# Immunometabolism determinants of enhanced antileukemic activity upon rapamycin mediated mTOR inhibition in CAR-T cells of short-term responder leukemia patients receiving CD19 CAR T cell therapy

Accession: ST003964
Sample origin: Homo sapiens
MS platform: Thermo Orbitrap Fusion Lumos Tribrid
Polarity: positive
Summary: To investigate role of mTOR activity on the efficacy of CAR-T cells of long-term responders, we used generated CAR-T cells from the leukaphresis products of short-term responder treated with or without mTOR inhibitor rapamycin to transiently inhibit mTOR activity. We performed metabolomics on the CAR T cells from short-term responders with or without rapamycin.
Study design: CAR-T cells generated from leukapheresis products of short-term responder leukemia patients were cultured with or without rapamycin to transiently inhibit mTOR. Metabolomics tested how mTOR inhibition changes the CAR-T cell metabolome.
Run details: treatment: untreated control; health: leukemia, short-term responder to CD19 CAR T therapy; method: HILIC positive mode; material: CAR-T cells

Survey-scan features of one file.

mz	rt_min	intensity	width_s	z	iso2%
476.306	2.33	3.1e5	7	-	-
637.305	2.33	1.4e5	4	-	-
237.112	2.33	1.1e5	33	-	-
135.080	2.34	1.1e5	6	-	-
121.966	2.37	1.3e6	5	-	-
144.989	2.37	3.6e5	25	-	-
268.923	2.37	3.2e5	32	-	-
236.095	2.37	1.3e5	10	-	-
246.243	2.37	1.2e5	42	-	-
745.557	2.38	1.1e5	22	-	-
680.480	2.39	3.4e5	239	-	-
97.076	2.40	6.4e5	21	-	-
254.024	2.40	1.7e5	16	-	-
504.041	2.40	1.5e5	31	-	-
583.076	2.41	1.4e5	4	-	-
378.212	2.41	1.4e5	30	-	-
649.465	2.41	1.2e5	17	-	-
102.131	2.43	4.3e5	12	-	-
520.333	2.43	2.8e5	4	-	-
178.287	2.44	1.2e5	11	-	-
816.702	2.45	1.2e5	10	-	-
156.113	2.46	6.9e5	78	-	-
81.045	2.47	7.2e5	4	-	-
169.966	2.47	1.7e5	72	-	-
267.207	2.47	1.2e5	41	-	-
139.123	2.48	8.1e5	10	-	-
102.131	2.48	4.5e5	16	-	-
144.989	2.48	3.6e5	22	-	-
227.128	2.51	1.2e5	53	-	-
121.966	2.52	1.4e6	11	-	-
174.149	2.52	9.5e5	15	-	-
564.359	2.52	1.3e5	10	-	-
97.076	2.53	6.3e5	5	-	-
340.348	2.53	1.4e5	3	-	-
398.239	2.53	1.2e5	13	-	-
81.045	2.55	1.2e6	3	-	-
210.112	2.55	1.1e5	15	-	-
101.071	2.56	8.5e5	3	-	-
99.055	2.56	8.3e5	2	-	-
111.092	2.56	5.2e5	4	-	-
